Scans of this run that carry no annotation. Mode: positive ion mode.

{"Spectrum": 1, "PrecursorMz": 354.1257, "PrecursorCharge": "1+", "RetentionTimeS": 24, "data": {"74.094": 7,"79.043": 15,"80.992": 18,"81.053": 27,"90.038": 23,"96.077": 100,"98.973": 10,"112.897": 21,"113.890": 36,"120.013": 5,"121.919": 23,"128.973": 7,"132.910": 10,"136.925": 18,"140.072": 2,"141.065": 17,"197.838": 20}}

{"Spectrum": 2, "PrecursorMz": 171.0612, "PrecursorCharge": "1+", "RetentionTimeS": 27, "data": {"54.985": 39,"55.934": 25,"56.029": 3,"56.963": 44,"56.992": 4,"64.907": 2,"65.037": 6,"67.030": 7,"70.941": 6,"72.936": 100,"87.928": 24}}

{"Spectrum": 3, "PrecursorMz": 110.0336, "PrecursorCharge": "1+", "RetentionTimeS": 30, "data": {"51.940": 5,"53.004": 16,"55.934": 100,"56.935": 19}}

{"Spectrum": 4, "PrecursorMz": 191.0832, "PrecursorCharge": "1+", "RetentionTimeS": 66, "data": {"51.021": 83,"55.933": 29,"56.939": 46,"60.997": 71,"61.007": 100,"63.003": 44,"65.037": 54,"65.060": 3,"73.000": 44,"77.035": 44,"80.052": 24,"80.064": 7,"91.026": 32,"108.077": 51,"121.061": 33}}

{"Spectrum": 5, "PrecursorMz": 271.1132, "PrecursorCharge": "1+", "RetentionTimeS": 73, "data": {"54.993": 26,"55.013": 13,"56.044": 30,"58.999": 21,"60.980": 48,"68.041": 18,"71.041": 22,"82.054": 12,"85.012": 100,"87.985": 32,"91.039": 15,"94.054": 19,"110.007": 25,"120.073": 12,"122.081": 11,"138.003": 9,"139.038": 21,"181.083": 10}}

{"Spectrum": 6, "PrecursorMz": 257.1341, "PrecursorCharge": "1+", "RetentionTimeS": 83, "data": {"51.026": 5,"54.985": 99,"55.933": 29,"56.962": 100,"93.039": 54,"115.050": 65,"150.973": 52}}

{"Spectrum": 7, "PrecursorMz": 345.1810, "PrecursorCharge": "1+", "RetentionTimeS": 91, "data": {"53.038": 3,"55.054": 47,"59.005": 7,"60.986": 100,"62.988": 5,"78.997": 4,"81.070": 3,"85.004": 4,"89.013": 3,"90.995": 40,"93.066": 3,"101.016": 2,"102.995": 15,"104.975": 3,"139.006": 3,"141.066": 2,"198.060": 3,"217.073": 2}}

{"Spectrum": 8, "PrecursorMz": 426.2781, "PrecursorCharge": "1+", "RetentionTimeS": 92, "data": {"57.027": 82,"64.968": 39,"65.030": 75,"69.060": 42,"72.927": 51,"91.042": 91,"93.033": 53,"95.048": 62,"99.034": 48,"100.938": 52,"101.070": 62,"117.056": 32,"124.925": 100,"124.994": 41,"140.926": 52,"179.033": 31,"198.818": 33,"199.000": 39}}

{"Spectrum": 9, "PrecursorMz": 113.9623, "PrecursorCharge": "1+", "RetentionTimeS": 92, "data": {"51.018": 3,"55.927": 100,"57.929": 18,"58.927": 3,"59.921": 3,"62.006": 9,"69.929": 4,"71.927": 1,"72.928": 16,"73.929": 2}}

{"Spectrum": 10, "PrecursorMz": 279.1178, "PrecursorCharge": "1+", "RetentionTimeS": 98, "data": {"65.027": 23,"69.047": 17,"70.951": 26,"77.028": 37,"79.016": 34,"80.037": 34,"81.056": 33,"89.013": 45,"91.045": 100,"93.059": 42,"128.051": 20,"140.032": 29,"147.964": 28,"154.049": 67,"164.041": 29,"167.049": 65,"191.050": 16,"208.078": 41}}

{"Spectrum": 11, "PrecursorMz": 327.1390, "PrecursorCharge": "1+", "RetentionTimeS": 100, "data": {"51.021": 19,"54.944": 27,"55.935": 12,"65.036": 24,"69.034": 19,"81.066": 8,"94.063": 19,"101.013": 11,"105.065": 37,"109.005": 18,"116.047": 100,"128.057": 26,"132.067": 8,"156.080": 8,"198.104": 4,"199.065": 61,"233.107": 26,"258.101": 28}}

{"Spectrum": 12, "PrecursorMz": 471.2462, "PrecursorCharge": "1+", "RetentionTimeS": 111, "data": {"53.001": 100,"92.059": 20,"93.068": 84,"94.918": 29,"136.923": 35,"143.056": 33,"154.030": 54,"163.028": 26,"181.082": 4,"205.129": 8,"295.152": 10,"311.137": 15,"341.132": 28}}

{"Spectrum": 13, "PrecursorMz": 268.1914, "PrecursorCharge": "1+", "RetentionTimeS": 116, "data": {"51.016": 15,"65.031": 38,"66.039": 30,"77.030": 81,"80.040": 28,"91.044": 57,"115.044": 21,"117.044": 25,"118.051": 71,"128.047": 23,"139.038": 19,"141.054": 15,"154.046": 15,"156.060": 15,"166.045": 35,"167.053": 100,"168.062": 63,"182.074": 20}}

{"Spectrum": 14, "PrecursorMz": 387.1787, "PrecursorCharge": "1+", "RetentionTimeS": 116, "data": {"53.034": 4,"63.015": 1,"65.030": 4,"66.038": 2,"77.030": 43,"78.031": 3,"79.045": 51,"80.048": 2,"91.043": 8,"92.046": 2,"93.061": 2,"103.043": 21,"104.047": 3,"105.058": 100,"106.060": 6,"119.039": 3,"130.059": 1,"342.164": 1}}

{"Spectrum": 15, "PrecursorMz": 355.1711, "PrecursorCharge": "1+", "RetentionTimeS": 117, "data": {"55.048": 58,"67.047": 94,"77.029": 34,"79.044": 62,"81.062": 92,"91.044": 100,"92.046": 29,"93.061": 21,"95.076": 55,"105.057": 70,"117.058": 22,"118.062": 19,"119.070": 63,"128.048": 23,"129.057": 43,"142.060": 26,"143.068": 35,"156.067": 28}}

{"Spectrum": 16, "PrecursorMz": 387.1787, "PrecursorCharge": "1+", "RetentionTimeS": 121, "data": {"51.018": 5,"53.031": 1,"54.035": 1,"65.030": 3,"69.026": 2,"77.031": 57,"78.033": 5,"79.046": 49,"80.049": 4,"91.043": 11,"93.059": 3,"103.043": 23,"104.049": 2,"105.059": 100,"106.060": 11,"121.051": 1}}

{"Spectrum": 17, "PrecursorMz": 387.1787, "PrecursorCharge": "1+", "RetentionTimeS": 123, "data": {"51.019": 2,"52.019": 2,"55.048": 1,"65.031": 5,"66.036": 2,"69.022": 1,"77.029": 49,"78.036": 1,"79.046": 48,"80.048": 3,"91.042": 7,"103.042": 23,"104.042": 4,"105.058": 100,"106.063": 11,"115.040": 1,"119.032": 2,"130.047": 2}}

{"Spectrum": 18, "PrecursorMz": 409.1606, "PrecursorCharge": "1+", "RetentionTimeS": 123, "data": {"55.046": 100,"55.067": 5,"57.024": 49,"72.072": 21,"103.031": 21,"116.042": 15,"133.052": 22,"168.057": 16,"172.096": 31,"185.043": 38,"197.996": 18,"209.068": 13,"308.106": 17}}

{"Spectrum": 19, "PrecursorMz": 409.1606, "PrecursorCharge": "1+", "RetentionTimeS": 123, "data": {"93.060": 88,"107.063": 61,"151.000": 100,"220.078": 35,"239.037": 5,"274.126": 31}}

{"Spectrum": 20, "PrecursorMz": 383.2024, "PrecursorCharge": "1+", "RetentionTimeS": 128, "data": {"67.032": 4,"77.029": 50,"79.045": 49,"91.043": 8,"93.041": 11,"103.041": 19,"105.056": 100,"152.042": 19,"255.073": 7,"279.161": 5}}

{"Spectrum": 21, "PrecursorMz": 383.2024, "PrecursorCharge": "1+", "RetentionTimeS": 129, "data": {"51.016": 2,"55.047": 18,"58.056": 14,"77.032": 64,"79.044": 19,"91.042": 14,"103.043": 45,"105.060": 100,"105.092": 6,"150.064": 9,"170.076": 6,"182.071": 2,"185.062": 11,"251.076": 22}}

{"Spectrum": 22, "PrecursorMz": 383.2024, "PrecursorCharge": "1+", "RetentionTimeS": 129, "data": {"67.045": 10,"77.029": 65,"79.043": 52,"91.046": 14,"103.046": 41,"105.058": 100,"197.087": 15,"312.129": 5,"323.112": 8}}

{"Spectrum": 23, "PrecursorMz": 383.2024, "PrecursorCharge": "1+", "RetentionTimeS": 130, "data": {"55.049": 30,"58.058": 10,"65.029": 20,"69.060": 25,"77.030": 38,"79.044": 52,"103.044": 48,"104.055": 6,"105.057": 100,"119.070": 22,"157.072": 1,"182.074": 4,"183.042": 5,"197.042": 8,"245.079": 12,"283.083": 31,"353.145": 5}}

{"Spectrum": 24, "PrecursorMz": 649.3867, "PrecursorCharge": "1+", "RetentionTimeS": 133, "data": {"55.053": 2,"62.981": 100,"70.064": 4,"71.084": 2,"104.990": 22,"115.083": 1,"121.080": 2,"122.994": 3,"153.032": 2,"169.059": 2,"174.120": 2,"177.047": 51,"178.048": 2,"181.060": 1,"187.067": 3,"205.079": 16,"206.076": 3,"215.102": 2}}

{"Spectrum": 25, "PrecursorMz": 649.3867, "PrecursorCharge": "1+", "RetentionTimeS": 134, "data": {"62.981": 100,"64.985": 2,"70.059": 2,"81.069": 2,"104.992": 14,"105.997": 2,"106.994": 2,"115.086": 2,"141.068": 1,"153.036": 4,"177.048": 50,"178.057": 2,"180.002": 1,"205.077": 19,"206.091": 2,"267.072": 3,"305.172": 1}}

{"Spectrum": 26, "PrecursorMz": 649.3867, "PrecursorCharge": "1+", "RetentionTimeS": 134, "data": {"60.054": 2,"62.981": 100,"70.061": 2,"104.991": 11,"115.089": 2,"140.061": 2,"171.104": 2,"177.049": 57,"178.048": 9,"181.065": 2,"200.051": 3,"205.079": 9,"206.080": 4,"228.025": 2,"233.107": 2,"406.191": 2,"477.271": 2,"642.115": 2}}

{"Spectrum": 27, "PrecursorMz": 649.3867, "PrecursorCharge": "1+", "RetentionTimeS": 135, "data": {"62.981": 100,"70.068": 8,"80.981": 1,"102.993": 3,"104.990": 19,"116.066": 3,"146.089": 3,"147.031": 5,"154.038": 2,"177.049": 68,"178.051": 4,"189.041": 1,"197.099": 2,"205.079": 11,"229.138": 1,"233.105": 2,"246.072": 2,"315.171": 1}}

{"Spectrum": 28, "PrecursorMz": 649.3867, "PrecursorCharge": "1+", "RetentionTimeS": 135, "data": {"57.069": 2,"62.981": 100,"70.066": 3,"71.045": 2,"72.067": 6,"81.980": 3,"83.084": 2,"93.068": 2,"104.991": 18,"172.107": 3,"177.047": 80,"199.118": 2,"205.077": 11,"281.107": 3,"313.216": 2,"333.086": 2,"343.170": 3,"398.138": 3}}

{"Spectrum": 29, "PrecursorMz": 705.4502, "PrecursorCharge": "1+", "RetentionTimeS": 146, "data": {"57.033": 2,"62.981": 100,"69.068": 1,"81.073": 3,"83.049": 1,"97.100": 3,"104.991": 7,"134.022": 2,"183.093": 2,"205.079": 90,"206.082": 12,"215.092": 2,"218.060": 3,"225.050": 2,"319.140": 1,"485.295": 2,"595.326": 2,"620.302": 2}}

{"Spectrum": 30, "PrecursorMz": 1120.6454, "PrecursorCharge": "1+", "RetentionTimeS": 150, "data": {"86.096": 8,"256.224": 13,"284.212": 16,"536.311": 8,"540.288": 6,"561.318": 7,"566.308": 21,"679.379": 6,"736.406": 7,"874.502": 8,"920.507": 9,"921.532": 7,"989.540": 7,"1002.530": 6,"1007.545": 47,"1008.557": 48,"1009.554": 13,"1120.638": 100}}

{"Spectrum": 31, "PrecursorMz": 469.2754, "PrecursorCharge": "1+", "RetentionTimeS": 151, "data": {"57.069": 32,"71.049": 24,"88.074": 17,"130.068": 2,"153.032": 9,"167.058": 100,"180.079": 27,"196.096": 22,"209.050": 36,"271.130": 8,"285.138": 10,"294.148": 11}}

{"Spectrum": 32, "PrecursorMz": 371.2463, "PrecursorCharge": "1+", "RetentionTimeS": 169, "data": {"121.083": 2,"130.060": 2,"157.087": 9,"158.094": 8,"167.067": 2,"168.078": 2,"171.100": 2,"182.094": 8,"183.099": 2,"184.109": 17,"198.123": 2,"324.161": 2,"325.167": 8,"326.173": 2,"338.167": 2,"339.185": 100,"340.187": 29,"341.190": 4}}

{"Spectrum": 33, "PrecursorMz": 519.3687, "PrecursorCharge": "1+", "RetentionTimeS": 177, "data": {"55.054": 3,"57.070": 100,"58.071": 3,"77.037": 9,"91.052": 8,"93.054": 3,"95.049": 3,"105.070": 5,"132.090": 5,"147.114": 4,"156.019": 32,"157.024": 4,"174.030": 14,"174.130": 3,"215.018": 4,"250.061": 75,"251.063": 13,"252.063": 3}}

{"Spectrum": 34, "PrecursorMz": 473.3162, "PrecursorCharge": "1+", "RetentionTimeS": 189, "data": {"57.069": 100,"58.072": 3,"69.067": 2,"77.038": 17,"91.051": 6,"95.047": 6,"97.004": 2,"105.067": 4,"106.069": 2,"111.037": 2,"134.092": 2,"137.015": 2,"147.115": 4,"155.023": 23,"156.029": 3,"173.033": 12,"249.064": 13,"352.190": 2}}

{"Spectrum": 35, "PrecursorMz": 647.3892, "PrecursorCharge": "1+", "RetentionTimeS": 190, "data": {"57.071": 21,"69.031": 28,"91.057": 4,"93.066": 41,"105.071": 15,"117.073": 16,"119.083": 26,"121.062": 100,"172.114": 10,"182.090": 6,"235.048": 9,"266.080": 17,"285.092": 17,"308.179": 18,"309.179": 7,"326.155": 8,"502.461": 34,"645.044": 9}}

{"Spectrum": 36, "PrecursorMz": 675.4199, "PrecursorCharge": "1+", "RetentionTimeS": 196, "data": {"57.067": 25,"69.029": 22,"69.076": 18,"83.047": 19,"93.067": 50,"105.068": 100,"120.083": 23,"121.061": 30,"142.121": 22,"144.074": 17,"197.158": 23,"216.170": 28,"241.078": 16,"320.231": 15,"355.210": 15,"376.055": 13,"505.300": 31,"519.326": 10}}

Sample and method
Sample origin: Antarctic bacteria
Mass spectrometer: Agilent QTOF
Medium: CGA
Treatment: sodium nitroprusside (SNP)
Dataset: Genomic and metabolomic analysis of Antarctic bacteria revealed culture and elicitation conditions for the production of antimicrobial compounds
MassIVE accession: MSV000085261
